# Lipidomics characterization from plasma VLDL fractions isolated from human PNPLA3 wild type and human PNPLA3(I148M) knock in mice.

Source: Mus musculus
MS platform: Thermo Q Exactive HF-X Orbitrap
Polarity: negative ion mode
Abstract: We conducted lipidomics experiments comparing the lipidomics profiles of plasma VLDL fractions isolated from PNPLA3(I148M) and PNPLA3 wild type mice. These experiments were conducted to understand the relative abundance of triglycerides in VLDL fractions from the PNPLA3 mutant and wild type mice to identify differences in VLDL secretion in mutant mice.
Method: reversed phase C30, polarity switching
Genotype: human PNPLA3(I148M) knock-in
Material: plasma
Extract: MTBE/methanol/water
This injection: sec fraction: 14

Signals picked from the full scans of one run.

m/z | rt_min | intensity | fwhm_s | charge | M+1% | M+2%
506.897 | 13.22 | 1.9e5 | 19 | - | - | -
880.618 | 13.22 | 1.6e5 | 11 | 1 | 61 | -
484.955 | 13.22 | 1.3e5 | 14 | - | - | -
355.087 | 13.22 | 1.3e5 | 20 | - | - | -
927.564 | 13.22 | 1.2e5 | 12 | 1 | 69 | -
738.588 | 13.22 | 9.6e4 | 10 | - | - | -
582.909 | 13.22 | 9.3e4 | 25 | - | - | -
566.893 | 13.22 | 7.3e4 | 5 | - | - | -
231.110 | 13.22 | 5.4e4 | 12 | - | - | -
538.926 | 13.24 | 2.0e5 | 10 | - | - | -
934.585 | 13.24 | 1.8e5 | 12 | - | - | -
574.885 | 13.24 | 1.8e5 | 42 | - | - | -
536.930 | 13.24 | 1.7e5 | 18 | - | - | -
540.858 | 13.24 | 1.7e5 | 12 | - | - | -
482.958 | 13.24 | 1.5e5 | 14 | - | - | -
287.098 | 13.24 | 1.4e5 | 23 | - | - | -
514.922 | 13.24 | 1.1e5 | 12 | - | - | -
542.855 | 13.24 | 1.0e5 | 11 | - | - | -
508.894 | 13.24 | 1.0e5 | 11 | - | - | -
624.859 | 13.24 | 9.6e4 | 22 | - | - | -
522.910 | 13.24 | 9.5e4 | 19 | - | - | -
466.945 | 13.24 | 9.1e4 | 32 | - | - | -
586.838 | 13.24 | 8.9e4 | 15 | - | - | -
772.959 | 13.24 | 8.8e4 | 14 | - | - | -
1002.574 | 13.24 | 8.8e4 | 14 | - | - | -
777.635 | 13.24 | 8.6e4 | 10 | - | - | -
492.856 | 13.24 | 8.6e4 | 22 | - | - | -
325.184 | 13.24 | 8.4e4 | 10 | - | - | -
658.820 | 13.24 | 7.9e4 | 37 | - | - | -
209.154 | 13.24 | 7.4e4 | 18 | - | - | -
472.911 | 13.24 | 7.2e4 | 18 | - | - | -
470.939 | 13.25 | 2.0e5 | 17 | - | - | -
552.877 | 13.25 | 1.8e5 | 18 | - | - | -
787.577 | 13.25 | 1.6e5 | 12 | 1 | 42 | -
793.630 | 13.25 | 1.4e5 | 14 | - | - | -
455.152 | 13.25 | 1.3e5 | 22 | - | - | -
443.152 | 13.25 | 1.3e5 | 16 | - | - | -
500.907 | 13.25 | 1.3e5 | 9 | - | - | -
290.119 | 13.25 | 1.2e5 | 8 | - | - | -
540.924 | 13.25 | 1.1e5 | 20 | - | - | -
640.810 | 13.25 | 1.0e5 | 43 | - | - | -
455.412 | 13.25 | 1.0e5 | 11 | - | - | -
911.587 | 13.25 | 1.0e5 | 4 | - | - | -
456.898 | 13.25 | 9.1e4 | 21 | - | - | -
486.952 | 13.25 | 8.5e4 | 11 | - | - | -
356.979 | 13.25 | 5.8e4 | 11 | - | - | -
372.114 | 13.27 | 2.0e5 | 27 | - | - | -
737.583 | 13.27 | 1.8e5 | 12 | - | - | -
813.599 | 13.27 | 1.8e5 | 22 | 1 | 80 | -
358.899 | 13.27 | 1.4e5 | 6 | - | - | -
770.962 | 13.27 | 1.3e5 | 10 | - | - | -
312.911 | 13.27 | 1.1e5 | 15 | - | - | -
864.587 | 13.27 | 1.0e5 | 11 | - | - | -
299.919 | 13.27 | 9.1e4 | 9 | - | - | -
232.932 | 13.27 | 8.5e4 | 19 | - | - | -
230.097 | 13.27 | 7.5e4 | 15 | - | - | -
995.551 | 13.27 | 7.0e4 | 12 | - | - | -
550.880 | 13.28 | 1.9e5 | 10 | - | - | -
224.815 | 13.28 | 1.4e5 | 9 | - | - | -
688.959 | 13.28 | 1.3e5 | 16 | - | - | -
588.835 | 13.28 | 1.1e5 | 10 | - | - | -
652.829 | 13.28 | 1.0e5 | 29 | - | - | -
534.932 | 13.28 | 1.0e5 | 33 | - | - | -
530.935 | 13.28 | 7.1e4 | 8 | - | - | -
355.124 | 13.28 | 5.9e4 | 7 | - | - | -
1001.569 | 13.30 | 1.6e5 | 10 | - | - | -
386.130 | 13.30 | 1.2e5 | 23 | - | - | -
458.895 | 13.30 | 1.0e5 | 33 | - | - | -
616.871 | 13.30 | 9.0e4 | 40 | - | - | -
385.135 | 13.30 | 8.6e4 | 17 | - | - | -
344.091 | 13.30 | 8.3e4 | 19 | - | - | -
506.873 | 13.30 | 8.0e4 | 10 | 3 | 125 | -
219.098 | 13.30 | 7.7e4 | 21 | - | - | -
556.871 | 13.30 | 7.5e4 | 8 | - | - | -
548.883 | 13.30 | 5.8e4 | 9 | - | - | -
241.095 | 13.30 | 5.5e4 | 6 | - | - | -
299.098 | 13.31 | 1.7e5 | 26 | - | - | -
550.945 | 13.31 | 1.4e5 | 22 | - | - | -
654.826 | 13.31 | 1.3e5 | 65 | - | - | -
690.956 | 13.31 | 1.1e5 | 15 | - | - | -
590.898 | 13.31 | 9.1e4 | 20 | - | - | -
285.909 | 13.31 | 8.1e4 | 51 | - | - | -
948.605 | 13.31 | 7.9e4 | 8 | - | - | -
844.948 | 13.31 | 6.5e4 | 7 | - | - | -
231.049 | 13.31 | 5.9e4 | 22 | - | - | -
608.846 | 13.33 | 1.8e5 | 32 | - | - | -
300.082 | 13.33 | 1.1e5 | 38 | - | - | -
602.854 | 13.33 | 9.6e4 | 22 | - | - | -
576.883 | 13.33 | 9.1e4 | 24 | - | - | -
396.891 | 13.33 | 8.6e4 | 27 | - | - | -
428.102 | 13.33 | 7.4e4 | 11 | - | - | -
481.464 | 13.33 | 6.2e4 | 13 | - | - | -
411.385 | 13.34 | 9.3e4 | 19 | - | - | -
828.578 | 13.34 | 8.3e4 | 9 | - | - | -
400.109 | 13.34 | 6.2e4 | 5 | - | - | -
357.227 | 13.34 | 4.8e4 | 12 | - | - | -
301.115 | 13.36 | 7.7e4 | 10 | - | - | -
548.948 | 13.36 | 5.1e4 | 14 | - | - | -
552.942 | 13.37 | 1.2e5 | 32 | - | - | -
243.060 | 13.37 | 9.8e4 | 98 | - | - | -
249.964 | 13.39 | 1.6e5 | 44 | - | - | -
237.076 | 13.39 | 8.7e4 | 32 | - | - | -
317.097 | 13.40 | 1.3e5 | 29 | - | - | -
413.091 | 13.40 | 9.3e4 | 18 | - | - | -
719.587 | 13.40 | 8.8e4 | 11 | - | - | -
216.118 | 13.40 | 6.2e4 | 12 | - | - | -
600.920 | 13.40 | 5.9e4 | 6 | - | - | -
212.965 | 13.40 | 4.1e4 | 6 | - | - | -
248.827 | 13.42 | 1.2e5 | 12 | - | - | -
280.090 | 13.43 | 9.1e4 | 52 | - | - | -
249.014 | 13.43 | 8.5e4 | 5 | - | - | -
301.525 | 13.43 | 5.6e4 | 8 | - | - | -
259.936 | 13.45 | 6.0e4 | 7 | - | - | -
840.946 | 13.46 | 7.5e4 | 11 | - | - | -
325.184 | 13.46 | 7.0e4 | 20 | - | - | -
227.028 | 13.46 | 5.5e4 | 8 | - | - | -
337.906 | 13.48 | 1.1e5 | 81 | - | - | -
737.582 | 13.48 | 7.6e4 | 6 | - | - | -
372.127 | 13.49 | 8.7e4 | 35 | - | - | -
292.090 | 13.49 | 7.1e4 | 7 | - | - | -
393.944 | 13.50 | 5.7e4 | 4 | - | - | -
224.818 | 13.53 | 1.3e5 | 7 | - | - | -
638.813 | 13.53 | 8.1e4 | 12 | - | - | -
708.547 | 13.55 | 1.3e5 | 7 | - | - | -
219.098 | 13.55 | 6.3e4 | 13 | - | - | -
399.960 | 13.55 | 6.2e4 | 9 | - | - | -
735.582 | 13.56 | 7.5e4 | 19 | - | - | -
777.542 | 13.58 | 6.6e4 | 4 | - | - | -
500.907 | 13.59 | 6.9e4 | 5 | - | - | -
371.901 | 13.59 | 6.5e4 | 7 | - | - | -
312.911 | 13.61 | 7.3e4 | 5 | - | - | -
231.049 | 13.61 | 6.8e4 | 16 | - | - | -
249.120 | 13.62 | 9.8e4 | 10 | - | - | -
290.120 | 13.62 | 7.6e4 | 11 | - | - | -
357.153 | 13.62 | 6.0e4 | 9 | - | - | -
634.882 | 13.62 | 5.3e4 | 9 | - | - | -
303.914 | 13.64 | 9.7e4 | 11 | - | - | -
514.921 | 13.64 | 5.0e4 | 4 | - | - | -
582.882 | 13.65 | 8.7e4 | 27 | - | - | -
756.946 | 13.65 | 7.8e4 | 27 | - | - | -
467.448 | 13.65 | 7.5e4 | 42 | - | - | -
229.051 | 13.65 | 7.3e4 | 5 | - | - | -
590.898 | 13.67 | 8.7e4 | 10 | - | - | -
339.904 | 13.67 | 7.7e4 | 6 | - | - | -
602.854 | 13.67 | 6.9e4 | 14 | - | - | -
342.054 | 13.67 | 6.2e4 | 10 | - | - | -
762.602 | 13.70 | 7.4e4 | 11 | - | - | -
840.945 | 13.70 | 6.4e4 | 8 | - | - | -
278.111 | 13.71 | 7.6e4 | 10 | - | - | -
228.982 | 13.71 | 6.5e4 | 9 | - | - | -
315.082 | 13.73 | 7.4e4 | 12 | - | - | -
425.400 | 13.76 | 1.0e5 | 53 | - | - | -
536.864 | 13.76 | 6.9e4 | 6 | - | - | -
481.463 | 13.76 | 5.8e4 | 11 | - | - | -
301.527 | 13.76 | 5.7e4 | 7 | - | - | -
218.078 | 13.77 | 8.1e4 | 15 | - | - | -
770.961 | 13.77 | 7.2e4 | 11 | - | - | -
446.906 | 13.79 | 1.6e5 | 27 | - | - | -
702.509 | 13.79 | 8.8e4 | 11 | - | - | -
411.385 | 13.79 | 7.0e4 | 18 | - | - | -
719.587 | 13.79 | 6.7e4 | 19 | - | - | -
455.152 | 13.79 | 6.2e4 | 19 | - | - | -
304.914 | 13.80 | 1.0e5 | 38 | - | - | -
362.942 | 13.80 | 8.8e4 | 23 | - | - | -
219.098 | 13.82 | 6.8e4 | 12 | - | - | -
294.179 | 13.82 | 5.8e4 | 5 | - | - | -
299.919 | 13.87 | 8.1e4 | 20 | - | - | -
825.635 | 13.87 | 6.3e4 | 8 | - | - | -
757.647 | 13.89 | 1.8e5 | 12 | 1 | 48 | -
248.932 | 13.89 | 7.1e4 | 8 | - | - | -
472.936 | 13.89 | 6.1e4 | 9 | - | - | -
249.964 | 13.93 | 1.3e5 | 10 | - | - | -
224.818 | 13.93 | 1.3e5 | 15 | - | - | -
248.730 | 13.93 | 7.8e4 | 34 | - | - | -
500.907 | 13.93 | 6.8e4 | 12 | - | - | -
288.936 | 13.95 | 7.4e4 | 5 | - | - | -
231.048 | 13.95 | 6.4e4 | 10 | - | - | -
582.881 | 13.98 | 8.5e4 | 10 | - | - | -
311.169 | 13.99 | 1.1e5 | 40 | - | - | -
237.076 | 13.99 | 7.8e4 | 8 | - | - | -
278.111 | 13.99 | 6.2e4 | 4 | - | - | -
249.964 | 14.01 | 1.1e5 | 4 | - | - | -
230.041 | 14.01 | 7.2e4 | 42 | - | - | -
467.948 | 14.01 | 7.1e4 | 14 | - | - | -
393.944 | 14.01 | 6.3e4 | 17 | - | - | -
616.870 | 14.01 | 5.1e4 | 5 | - | - | -
878.593 | 14.02 | 1.4e5 | 10 | 1 | 60 | -
236.930 | 14.04 | 1.4e5 | 12 | - | - | -
403.093 | 14.04 | 1.1e5 | 136 | - | - | -
232.932 | 14.04 | 7.2e4 | 5 | - | - | -
239.903 | 14.04 | 6.0e4 | 11 | - | - | -
358.899 | 14.05 | 1.2e5 | 7 | - | - | -
799.611 | 14.05 | 7.5e4 | 10 | - | - | -
658.819 | 14.07 | 5.4e4 | 7 | - | - | -
248.827 | 14.10 | 1.2e5 | 18 | - | - | -
484.955 | 14.10 | 9.4e4 | 45 | - | - | -
562.874 | 14.10 | 7.6e4 | 5 | - | - | -
290.119 | 14.10 | 6.6e4 | 5 | - | - | -
590.898 | 14.10 | 5.8e4 | 8 | - | - | -
209.154 | 14.10 | 5.5e4 | 13 | - | - | -
